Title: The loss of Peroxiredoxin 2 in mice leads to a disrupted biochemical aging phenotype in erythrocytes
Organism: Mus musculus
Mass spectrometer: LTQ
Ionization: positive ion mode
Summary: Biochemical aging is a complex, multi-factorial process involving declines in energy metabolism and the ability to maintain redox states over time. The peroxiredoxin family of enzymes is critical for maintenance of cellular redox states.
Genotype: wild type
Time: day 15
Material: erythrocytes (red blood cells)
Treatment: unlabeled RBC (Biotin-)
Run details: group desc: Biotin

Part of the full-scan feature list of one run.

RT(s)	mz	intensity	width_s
369	320.4	3.0e4	6
369	638.1	2.3e4	3
369	267.2	2.2e4	23
369	894.8	1.8e4	3
369	881.8	1.7e4	8
369	608.5	1.7e4	6
369	637.5	5.3e4	3
369	819.5	4.9e4	3
369	336.4	4.6e4	4
369	615.6	4.4e4	2
369	876.6	3.0e4	4
369	791.6	2.7e4	4
369	248.2	2.3e4	2
369	827.3	7.7e4	8
369	307.0	6.9e4	10
369	818.5	4.8e4	8
369	747.4	4.1e4	2
369	384.4	3.5e4	5
369	897.5	3.4e4	6
369	467.0	3.4e4	2
369	305.9	3.1e4	8
369	902.2	3.1e4	2
369	313.3	3.1e4	5
369	189.1	3.1e4	8
369	873.3	2.7e4	6
369	220.2	2.5e4	2
369	335.3	2.4e4	5
369	540.5	2.4e4	6
369	236.1	2.4e4	5
369	794.6	2.3e4	5
369	319.1	2.2e4	8
369	457.2	2.1e4	14
369	511.8	2.1e4	2
369	345.0	2.0e4	5
369	541.6	1.9e4	3
369	327.3	1.9e4	4
369	314.2	1.9e4	4
369	371.4	1.8e4	5
369	373.3	1.8e4	8
369	741.5	1.7e4	2
369	844.8	1.6e4	3
369	657.3	1.4e4	8
369	653.4	1.2e4	3
370	312.4	5.5e4	3
370	414.1	4.8e4	9
370	593.5	3.8e4	4
370	483.1	3.6e4	3
370	271.2	3.3e4	8
370	509.9	3.2e4	3
370	893.4	2.7e4	6
370	233.0	2.3e4	7
370	247.1	2.3e4	3
370	700.6	2.2e4	6
370	556.2	2.0e4	7
370	381.2	1.9e4	9
370	623.6	1.8e4	3
370	471.4	1.6e4	3
370	490.3	1.6e4	6
370	618.8	1.6e4	4
370	386.4	1.6e4	11
370	900.7	1.4e4	8
370	477.1	1.0e4	4
370	402.5	4.7e4	6
370	413.5	4.6e4	6
370	326.4	4.4e4	5
370	400.4	4.3e4	3
370	322.5	3.5e4	8
370	571.4	3.4e4	2
370	414.6	3.2e4	6
370	191.1	3.0e4	10
370	509.2	2.6e4	8
370	275.1	2.3e4	12
370	334.4	2.2e4	6
370	344.2	2.1e4	10
370	243.2	2.0e4	11
370	487.4	1.9e4	2
370	249.1	1.8e4	5
370	501.5	1.7e4	4
370	720.2	1.4e4	2
370	562.6	1.2e4	3
371	302.5	7.4e4	4
371	404.7	4.3e4	3
371	212.1	4.0e4	21
371	524.4	4.0e4	2
371	489.3	3.1e4	7
371	533.5	2.7e4	4
371	626.8	2.6e4	5
371	595.9	2.2e4	2
371	253.2	2.0e4	10
371	649.0	2.0e4	4
371	293.4	1.8e4	2
371	534.4	1.7e4	7
371	515.6	1.1e4	4
371	549.5	4.1e4	3
371	225.1	3.2e4	8
371	226.3	3.1e4	8
371	768.4	3.1e4	7
371	406.6	2.7e4	8
371	750.4	2.3e4	4
371	508.0	2.3e4	6
371	774.5	2.2e4	7
371	723.5	2.0e4	3
371	576.0	1.6e4	3
371	460.2	1.6e4	3
371	583.0	1.6e4	3
371	532.8	1.4e4	2
371	349.2	1.4e4	5
371	776.4	1.4e4	9
371	712.3	1.2e4	4
371	466.3	9.9e3	3
371	302.0	3.9e4	4
371	221.0	2.5e4	7
371	264.1	1.6e4	23
371	708.4	1.5e4	6
372	304.1	6.5e4	8
372	294.2	3.5e4	7
372	269.2	3.0e4	22
372	477.4	2.8e4	5
372	688.3	2.2e4	2
372	379.1	2.1e4	3
372	798.9	2.0e4	3
372	366.6	1.8e4	7
372	292.1	1.8e4	14
372	710.7	1.8e4	5
372	521.7	1.1e4	2
372	461.9	1.1e4	3
372	156.2	1.0e4	3
372	827.8	7.8e4	8
372	824.5	6.6e4	6
372	689.4	6.2e4	3
372	336.9	4.9e4	18
372	835.5	4.9e4	3
372	839.7	4.8e4	3
372	364.4	4.5e4	4
372	842.7	4.2e4	7
372	756.3	4.1e4	3
372	507.4	4.1e4	6
372	306.4	3.9e4	12
372	852.8	3.9e4	2
372	405.7	2.8e4	3
372	499.5	2.7e4	4
372	837.4	2.5e4	2
372	270.2	2.5e4	9
372	448.2	2.4e4	3
372	773.6	2.3e4	2
372	542.3	2.0e4	4
372	464.1	2.0e4	6
373	538.6	2.7e4	3
373	266.9	2.7e4	3
373	779.8	2.6e4	6
373	380.2	2.5e4	8
373	561.8	2.3e4	3
373	219.1	2.2e4	4
373	506.3	2.2e4	14
373	319.9	1.9e4	4
373	252.2	1.7e4	5
373	832.5	6.4e4	5
373	382.0	4.8e4	4
373	479.3	4.5e4	6
373	756.6	3.7e4	8
373	484.3	2.9e4	3
373	525.0	2.7e4	4
373	239.1	2.4e4	4
373	671.5	2.0e4	4
373	553.8	1.9e4	7
373	310.2	1.8e4	17
373	502.5	1.7e4	6
373	584.5	1.3e4	2
373	917.3	1.3e4	6
373	761.3	1.0e4	3
373	304.9	4.1e4	9
373	330.5	3.7e4	3
373	438.6	3.3e4	2
373	483.3	3.1e4	4
373	635.6	2.3e4	5
373	511.3	2.2e4	5
373	882.3	2.1e4	5
373	739.9	2.0e4	5
373	713.6	1.7e4	4
373	458.3	1.2e4	3
374	163.1	8.4e4	26
374	439.3	6.4e4	4
374	445.3	6.1e4	11
374	503.3	5.1e4	5
374	268.2	3.7e4	11
374	461.4	3.1e4	7
374	498.3	2.6e4	6
374	548.4	1.9e4	7
374	755.5	1.9e4	5
374	485.8	1.8e4	6
374	927.3	1.7e4	4
374	340.4	1.7e4	5
374	475.4	1.6e4	2
374	345.1	1.6e4	5
374	652.4	1.3e4	4
374	596.0	1.2e4	4
374	744.0	1.2e4	3
374	825.4	6.7e4	5
374	797.6	4.2e4	2
374	839.2	3.6e4	2
374	801.1	3.2e4	4
374	415.5	3.2e4	3
374	309.2	3.1e4	5
374	323.1	3.1e4	3
374	446.4	3.1e4	3
374	301.2	2.7e4	9
374	838.1	2.7e4	3
374	332.1	2.6e4	6
374	720.3	2.5e4	4
374	311.1	2.3e4	7
374	427.6	2.3e4	2
374	723.2	2.1e4	5
374	405.2	2.0e4	8
374	621.2	2.0e4	8
374	885.9	1.9e4	2
374	916.4	1.9e4	2
374	277.1	1.7e4	12
374	591.2	1.5e4	3
374	642.4	1.2e4	2
375	835.0	7.9e4	3
375	439.7	7.0e4	3
375	477.9	6.3e4	4
375	832.9	5.9e4	4
375	422.2	5.9e4	6
375	874.5	4.9e4	2
375	392.1	4.8e4	7
375	863.3	3.9e4	3
375	780.6	3.8e4	4
375	796.6	3.7e4	5
375	450.2	3.5e4	6
375	284.1	3.4e4	6
375	533.1	3.1e4	3
375	750.8	3.0e4	3
375	849.6	2.9e4	3
375	531.3	2.9e4	2
375	614.2	2.4e4	5
375	551.7	2.3e4	9
375	469.0	2.2e4	4
375	235.1	2.2e4	20
375	357.2	1.9e4	5
375	735.3	1.9e4	2
375	564.6	1.7e4	6
375	889.7	1.7e4	3
375	448.4	1.5e4	4
375	493.4	1.5e4	5
375	752.5	1.4e4	4
375	552.7	1.4e4	4
375	231.6	1.3e4	4
375	860.2	6.7e4	3
375	859.4	6.1e4	5
375	329.6	5.2e4	3
375	867.3	4.1e4	2
375	222.1	3.7e4	4
375	302.9	3.5e4	6
375	719.6	3.5e4	4
375	816.7	3.1e4	4
375	377.2	2.7e4	5
375	263.0	2.6e4	5
375	904.3	2.5e4	3
375	220.0	2.3e4	2
375	529.2	2.3e4	4
375	455.2	2.2e4	5
375	782.7	2.1e4	2
375	865.2	2.1e4	3
375	470.3	2.1e4	5
375	888.4	2.0e4	4
375	524.5	1.9e4	4
375	921.3	1.9e4	4
375	451.2	1.8e4	6
375	472.3	1.5e4	3
375	646.7	1.3e4	4
375	851.4	6.8e4	3
375	361.8	3.6e4	2
375	302.1	3.4e4	4
375	273.2	3.1e4	9
375	798.7	2.6e4	5
375	321.1	2.1e4	2
375	348.2	2.0e4	3
375	319.3	1.8e4	3
375	572.4	1.7e4	4
375	890.6	1.7e4	5
375	363.1	1.6e4	6
375	521.4	1.4e4	4
376	840.2	6.6e4	6
376	375.4	5.4e4	3
376	519.3	4.8e4	3
376	323.4	4.6e4	16
376	223.1	4.4e4	23
376	403.3	4.4e4	5
376	468.1	4.4e4	4
376	438.1	4.3e4	4
376	427.2	4.3e4	5
376	278.3	4.2e4	12
376	823.2	4.1e4	2
376	408.4	3.8e4	7
376	283.0	3.6e4	10
376	432.4	3.4e4	6
376	297.1	3.4e4	13
376	848.2	3.4e4	6
376	843.1	3.3e4	2
376	295.1	3.1e4	15
376	449.4	3.1e4	8
376	819.6	3.0e4	4
376	368.4	2.9e4	7
376	382.4	2.9e4	5
376	381.3	2.9e4	3
376	389.5	2.9e4	7
376	429.3	2.9e4	11
376	742.7	2.8e4	3
376	876.5	2.7e4	4
376	318.8	2.7e4	6
376	822.0	2.6e4	5
376	871.3	2.4e4	4
376	501.7	2.3e4	4
376	335.0	2.3e4	6
376	754.4	2.3e4	5
376	491.3	2.2e4	14
376	919.5	2.2e4	2
376	315.3	2.2e4	8
376	240.1	2.1e4	14
376	346.2	1.8e4	2
376	416.3	1.8e4	3
376	633.1	1.8e4	3
376	637.5	1.6e4	3
376	481.3	1.5e4	4
376	444.5	1.4e4	4
376	769.5	1.4e4	3
376	738.3	1.3e4	3
376	550.5	1.3e4	4
376	706.6	1.0e4	2
376	179.1	5.8e4	14
376	718.6	2.6e4	4
376	300.9	2.4e4	5
376	332.5	2.3e4	3
376	532.5	2.3e4	4
376	242.1	2.1e4	22
376	872.1	1.9e4	5
376	577.4	1.5e4	2
376	317.2	1.3e4	5
376	663.2	1.3e4	7
376	750.4	1.3e4	3
376	610.3	1.2e4	3
376	900.0	1.2e4	2
377	436.7	7.4e4	4
377	792.4	7.2e4	2
377	479.1	4.7e4	5
377	850.3	3.4e4	6
377	722.2	3.3e4	6
377	296.1	3.0e4	7
377	300.1	2.8e4	14
377	856.5	2.8e4	2
377	476.3	2.3e4	4
377	540.2	2.2e4	2
377	866.3	2.0e4	4
377	684.0	1.5e4	4
377	522.4	1.5e4	2
377	379.4	1.4e4	2
377	909.4	1.2e4	3
377	639.0	1.2e4	2
377	279.1	7.0e4	17
377	874.1	2.8e4	3
377	100.2	2.6e4	30
377	282.2	2.4e4	9
377	288.1	2.3e4	10
377	406.3	2.2e4	3
377	186.1	7.0e4	30
377	234.1	5.9e4	29
377	322.5	2.7e4	3
377	327.1	2.6e4	4
377	313.1	2.5e4	15
377	328.1	2.4e4	4
378	200.1	7.4e4	26
378	174.1	6.6e4	8
378	330.8	3.7e4	3
378	320.8	2.2e4	2
378	289.1	1.8e4	8
378	207.8	6.3e4	5
378	385.4	3.1e4	13
378	546.1	2.8e4	3
378	221.1	1.9e4	5
378	378.2	1.2e4	4
378	371.6	1.2e4	3
378	570.1	1.0e4	4
378	342.1	1.0e4	3
379	340.2	2.3e4	8
379	202.0	6.2e4	16
379	246.1	6.1e4	8
379	171.2	5.0e4	40
379	224.0	4.6e4	12
379	192.0	3.2e4	9
379	232.1	2.5e4	11
379	243.1	2.2e4	18
379	578.1	2.2e4	3
379	366.6	1.6e4	4
380	203.0	7.1e4	25
380	431.2	1.6e4	2
380	230.1	2.8e4	8
380	321.3	1.9e4	2
380	409.6	5.7e4	6
380	209.2	4.3e4	5
